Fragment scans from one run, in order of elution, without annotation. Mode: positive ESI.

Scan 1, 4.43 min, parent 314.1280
mz        Intensity
184.094   58
212.091   148
213.094   22
268.084   999
269.087   282
270.090   33
286.095   55

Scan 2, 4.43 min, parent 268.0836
mz        Intensity
156.060   17
184.094   563
185.097   79
196.094   29
212.090   494
213.094   65
240.087   19
268.084   999

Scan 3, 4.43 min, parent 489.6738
mz        Intensity
268.084   76
305.070   25
314.076   86
319.087   95
328.092   265
329.094   27
333.103   477
334.105   51
342.108   999
343.111   107
344.105   22
489.674   206

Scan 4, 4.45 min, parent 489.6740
mz        Intensity
268.084   84
305.071   23
314.076   109
319.087   91
328.092   304
329.094   26
333.103   395
334.104   42
342.108   999
343.111   100
344.105   22
388.100   23
489.674   133

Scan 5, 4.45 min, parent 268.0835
mz        Intensity
156.060   20
184.094   690
185.097   104
196.095   29
212.090   590
213.094   83
240.087   15
268.084   999

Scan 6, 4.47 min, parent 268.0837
mz        Intensity
156.061   30
184.094   717
185.095   76
196.095   32
197.066   16
197.096   14
212.090   685
213.092   30
226.238   17
240.087   40
268.083   999

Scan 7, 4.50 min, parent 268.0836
mz        Intensity
115.031   15
148.992   39
155.049   17
168.066   18
169.070   20
184.059   43
184.094   527
185.098   90
197.064   23
212.092   579
213.094   65
240.090   41
268.084   999

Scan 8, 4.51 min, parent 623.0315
mz        Intensity
289.932   51
331.942   84
336.111   72
351.951   55
393.963   166
413.971   126
415.966   113
455.984   146
457.978   44
475.989   140
477.984   321
540.004   802
541.007   90
558.014   316
559.019   45
623.032   999

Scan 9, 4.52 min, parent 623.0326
mz        Intensity
289.930   43
331.946   45
336.111   57
351.948   58
373.957   47
393.964   156
413.970   97
415.966   88
455.982   156
457.978   51
475.990   172
477.985   284
478.989   38
540.005   762
541.006   85
558.014   247
623.031   999

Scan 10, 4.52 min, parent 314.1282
mz        Intensity
184.093   24
212.091   102
268.084   999
269.085   123
286.096   57

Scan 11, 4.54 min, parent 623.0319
mz        Intensity
289.932   50
291.925   39
331.945   85
351.954   82
373.956   44
393.964   180
395.961   39
413.968   116
415.967   105
455.982   154
457.980   46
475.990   174
477.984   352
540.004   900
541.003   96
558.016   254
623.032   999

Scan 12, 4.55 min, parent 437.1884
mz        Intensity
334.090   48
416.104   59
437.188   999

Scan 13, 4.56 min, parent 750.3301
mz        Intensity
150.984   33
336.110   999
337.114   240
338.115   43
437.189   280
438.192   64

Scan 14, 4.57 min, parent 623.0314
mz        Intensity
289.933   49
331.944   94
336.111   120
351.952   64
353.952   36
393.963   143
413.969   98
415.966   131
455.981   167
457.979   40
475.988   163
477.986   304
540.004   819
541.006   79
558.015   265
623.031   999

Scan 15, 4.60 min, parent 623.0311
mz        Intensity
125.968   39
289.930   43
290.915   37
291.928   42
331.945   127
351.949   99
373.956   45
393.964   198
413.971   126
415.966   108
455.982   172
457.980   55
475.990   229
477.985   357
540.004   891
541.005   89
558.012   265
623.031   999

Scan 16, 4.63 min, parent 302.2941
mz        Intensity
70.037    35
88.048    40
258.266   42
268.083   46
284.285   159
285.284   43
302.294   999

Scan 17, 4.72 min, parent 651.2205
mz        Intensity
336.112   377
337.096   999
338.098   234

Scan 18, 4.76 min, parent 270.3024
mz        Intensity
102.103   34
130.976   36
148.991   25
184.094   39
185.096   14
186.203   291
187.206   40
212.089   29
268.082   21
270.302   999

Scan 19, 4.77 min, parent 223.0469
mz        Intensity
84.932    163
148.995   211
151.003   163
159.953   184
189.002   141
190.980   456
191.985   171
207.015   809
208.019   245
208.997   999
210.992   258

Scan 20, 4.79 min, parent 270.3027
mz        Intensity
102.102   24
167.007   24
184.093   37
186.203   314
268.084   27
270.302   999

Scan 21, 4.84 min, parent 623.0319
mz        Intensity
289.933   50
331.944   78
351.951   66
393.964   187
395.958   37
413.970   101
415.967   113
455.983   155
457.978   47
475.989   153
477.985   297
540.004   786
541.007   64
558.015   248
623.032   999

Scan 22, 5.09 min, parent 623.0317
mz        Intensity
125.968   36
289.931   67
329.948   45
331.945   99
351.951   64
353.948   46
393.963   162
413.972   113
415.965   114
455.984   131
457.978   40
475.989   177
477.985   304
540.004   749
541.007   85
558.015   233
623.031   999

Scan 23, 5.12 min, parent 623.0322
mz        Intensity
289.931   66
331.944   98
351.952   78
353.947   58
391.967   38
393.965   158
395.960   39
413.971   135
415.967   120
455.983   173
457.976   63
475.991   166
477.987   268
540.004   896
541.005   85
558.014   244
623.032   999

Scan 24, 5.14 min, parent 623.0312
mz        Intensity
289.932   48
290.913   36
329.949   42
331.944   94
351.951   56
393.964   166
395.958   36
413.970   138
415.967   115
455.983   169
457.980   67
475.988   141
477.986   330
478.981   47
540.003   873
541.006   110
558.014   287
623.031   999

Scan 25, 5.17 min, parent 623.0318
mz        Intensity
269.924   36
289.932   57
331.944   83
351.954   57
373.961   39
393.963   149
413.972   109
415.963   99
455.984   182
475.989   183
477.987   294
478.975   35
540.004   753
541.008   81
558.014   239
623.031   999

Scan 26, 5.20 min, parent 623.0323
mz        Intensity
269.925   48
287.936   39
289.932   71
331.944   99
333.940   46
351.952   70
393.962   172
413.970   123
415.968   110
455.984   158
457.978   49
475.991   205
477.986   286
540.004   754
541.007   77
558.015   270
623.032   999

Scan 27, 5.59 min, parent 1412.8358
mz        Intensity
261.019   52
649.629   50
664.641   84
666.640   999
667.644   600
668.648   126
926.683   77

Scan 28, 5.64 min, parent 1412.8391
mz        Intensity
300.278   35
664.628   54
666.641   999
667.646   422
668.654   102
684.663   48
908.665   41
926.675   75

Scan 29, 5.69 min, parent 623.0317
mz        Intensity
269.923   38
290.918   38
331.942   63
333.941   42
351.950   48
393.962   153
413.970   94
415.966   100
455.983   127
457.980   56
475.989   174
477.984   281
478.987   34
540.004   829
541.008   117
558.014   279
559.017   42
623.032   999

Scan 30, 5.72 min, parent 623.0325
mz        Intensity
269.924   39
289.933   51
291.924   40
331.944   91
351.955   68
393.961   167
395.961   36
413.973   112
415.967   116
455.982   176
457.979   47
475.992   178
477.985   288
478.983   41
540.004   808
541.006   94
558.013   262
623.033   999

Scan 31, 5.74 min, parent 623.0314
mz        Intensity
269.923   39
289.930   56
329.950   39
331.945   107
351.949   52
353.949   38
393.962   210
395.957   39
413.973   102
415.967   111
455.983   157
457.976   44
475.988   140
477.984   340
540.004   926
541.003   80
558.016   269
623.032   999

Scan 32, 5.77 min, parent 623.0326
mz        Intensity
125.968   40
289.930   59
291.926   44
331.943   121
351.951   94
373.956   46
393.963   217
413.970   123
415.966   121
455.981   180
457.979   43
475.989   190
477.983   344
540.004   918
541.005   101
558.015   276
559.018   40
623.032   999

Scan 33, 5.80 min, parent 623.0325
mz        Intensity
289.932   51
331.944   91
351.950   47
371.961   40
393.963   245
395.958   43
413.971   92
415.964   121
455.982   147
457.978   65
475.988   183
477.985   306
478.970   42
540.004   872
541.005   116
558.017   298
623.030   999

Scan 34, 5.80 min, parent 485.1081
mz        Intensity
146.983   45
227.023   55
485.108   999

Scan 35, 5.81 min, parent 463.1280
mz        Intensity
73.018    116
149.022   181
207.015   304
208.016   162
209.010   87
223.047   608
224.047   117
225.028   880
226.027   192
227.012   140
281.038   387
282.039   109
283.021   141
284.993   174
299.050   999
300.051   416
301.052   119
355.061   125

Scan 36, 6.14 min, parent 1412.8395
mz        Intensity
261.022   56
664.635   41
666.642   999
667.644   454
668.653   116
926.676   57

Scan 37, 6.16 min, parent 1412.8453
mz        Intensity
664.613   26
666.640   999
667.645   305
668.649   132
669.647   25
926.698   36

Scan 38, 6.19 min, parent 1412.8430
mz        Intensity
261.024   88
300.287   35
666.641   999
667.645   430
668.649   121
684.639   33
719.469   37
926.676   47
927.667   64

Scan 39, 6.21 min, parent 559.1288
mz        Intensity
97.042    21
355.061   22
357.058   73
559.130   999

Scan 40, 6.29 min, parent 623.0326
mz        Intensity
287.937   57
289.932   67
311.935   55
331.943   106
351.951   80
393.962   225
413.972   137
415.963   110
455.984   173
457.979   57
475.990   200
477.986   348
478.980   44
493.992   43
540.004   870
541.005   109
558.013   272
623.032   999

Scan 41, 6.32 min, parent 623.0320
mz        Intensity
125.968   53
289.928   73
331.948   101
333.940   82
351.950   121
352.939   50
353.948   56
393.963   206
413.971   159
415.968   83
455.981   167
457.977   61
475.984   164
477.985   413
540.005   907
541.009   128
558.016   308
623.032   999

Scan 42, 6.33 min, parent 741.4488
mz        Intensity
95.061    74
161.112   62
163.984   52
168.059   311
461.201   415
462.207   148
599.501   254
600.504   100
601.512   114
602.512   64
738.631   89
741.449   999

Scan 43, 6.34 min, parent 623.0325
mz        Intensity
167.982   39
289.932   57
331.947   95
333.943   60
351.951   60
393.962   220
413.972   129
415.968   163
455.981   165
457.979   58
475.987   192
477.985   332
478.986   42
540.004   999
541.005   130
558.015   249
623.030   995

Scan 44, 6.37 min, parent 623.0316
mz        Intensity
289.931   64
290.917   56
311.938   43
331.944   81
351.953   62
373.960   38
393.962   171
395.960   48
413.971   93
415.964   87
455.982   159
457.983   50
475.992   183
477.984   335
540.003   710
541.008   118
558.016   257
623.031   999

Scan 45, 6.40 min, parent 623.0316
mz        Intensity
287.934   44
290.917   46
331.946   86
333.938   45
351.951   61
353.952   44
393.965   207
413.973   71
415.966   111
455.983   186
457.978   60
475.990   226
477.985   344
478.987   52
540.005   886
541.002   64
558.013   257
623.031   999

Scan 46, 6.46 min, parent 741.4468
mz        Intensity
124.911   45
142.925   84
162.885   45
168.057   202
184.055   114
208.939   54
306.271   56
461.199   256
462.198   104
463.212   50
598.481   62
599.499   427
600.505   106
601.518   61
603.523   55
738.618   74
739.626   52
741.447   999

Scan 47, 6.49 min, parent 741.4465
mz        Intensity
95.060    73
124.914   97
142.927   85
168.059   223
184.056   52
263.221   60
381.288   48
461.200   385
462.200   89
599.503   396
600.508   167
601.492   51
603.531   55
613.483   54
738.645   54
739.627   49
739.664   54
741.449   999

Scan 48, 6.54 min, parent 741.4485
mz        Intensity
142.925   175
168.061   115
184.055   66
267.259   56
306.269   74
319.255   53
461.203   485
462.205   71
599.504   497
600.507   127
603.552   58
604.540   58
738.624   65
741.448   999

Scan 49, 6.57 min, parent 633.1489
mz        Intensity
151.019   26
225.030   32
225.057   46
355.060   38
356.062   79
357.059   121
372.101   27
373.084   43
633.150   999

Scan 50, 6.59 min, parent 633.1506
mz        Intensity
223.047   50
225.032   52
285.989   25
286.997   27
299.055   73
301.047   31
355.063   50
356.060   51
357.056   55
358.055   40
359.053   26
373.092   50
633.150   999

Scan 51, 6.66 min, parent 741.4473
mz        Intensity
142.927   140
163.991   56
168.058   167
184.054   84
263.220   90
264.227   59
293.203   65
461.202   485
462.193   106
463.203   59
597.488   75
599.499   176
601.519   109
602.513   131
603.526   59
695.466   58
738.511   55
741.451   999

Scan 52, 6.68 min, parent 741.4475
mz        Intensity
95.058    41
120.945   48
168.059   130
263.218   44
461.198   270
597.488   85
599.508   276
600.504   95
601.518   131
602.533   43
603.526   41
738.535   57
738.633   58
741.445   999

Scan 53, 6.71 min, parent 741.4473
mz        Intensity
93.043    54
124.912   110
142.925   59
165.104   51
168.057   122
461.200   461
462.209   60
599.502   284
600.501   81
601.519   126
602.521   56
695.467   67
738.626   58
741.447   999

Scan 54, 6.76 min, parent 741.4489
mz        Intensity
107.061   62
120.941   68
142.925   64
163.986   62
168.064   110
263.227   127
461.200   514
462.199   106
529.389   72
575.500   65
599.498   202
600.504   162
601.504   154
604.548   61
738.503   90
738.629   83
739.634   112
741.446   999

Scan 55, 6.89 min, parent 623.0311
mz        Intensity
287.935   53
289.929   40
331.945   88
351.954   82
373.954   36
393.964   137
413.970   107
415.966   120
455.982   148
457.976   58
475.988   176
477.986   261
478.981   44
540.005   803
541.006   78
558.015   265
559.017   38
623.033   999

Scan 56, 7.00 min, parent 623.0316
mz        Intensity
287.941   41
290.912   45
291.928   44
331.941   86
351.951   81
393.963   183
395.958   41
413.971   117
415.969   135
455.982   186
457.979   45
475.989   145
477.983   350
540.004   884
541.005   132
558.016   228
559.011   41
623.031   999

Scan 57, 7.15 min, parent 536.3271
mz        Intensity
91.026    35
253.028   501
254.035   55
271.044   63
281.288   46
282.268   220
283.270   87
299.295   80
309.094   754
309.144   37
310.098   90
365.158   999
366.161   346
367.162   46
383.170   74
421.229   113
499.270   454
500.266   43

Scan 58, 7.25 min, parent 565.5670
mz        Intensity
281.283   95
282.267   999
283.273   171
284.274   67
284.801   56
299.297   348
309.317   357
310.300   852
311.302   324
327.324   208
563.366   55
565.563   148

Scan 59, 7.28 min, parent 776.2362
mz        Intensity
149.026   134
223.048   259
225.029   86
281.040   147
284.998   124
299.050   333
300.052   92
341.009   114
355.061   999
356.062   329
357.062   221
359.017   190
360.021   105
371.094   253
372.094   113
373.086   90
429.082   264
445.119   114

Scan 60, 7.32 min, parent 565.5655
mz        Intensity
281.283   172
282.268   999
283.269   255
299.294   208
300.300   91
309.318   245
310.300   938
311.302   248
312.305   21
327.327   220
328.329   43
565.566   88

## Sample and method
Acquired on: impact HD
Study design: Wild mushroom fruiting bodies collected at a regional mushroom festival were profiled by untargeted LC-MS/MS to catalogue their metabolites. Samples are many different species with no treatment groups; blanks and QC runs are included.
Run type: pooled QC
Data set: Mount Pisgah Mushrooms 2019 Samples
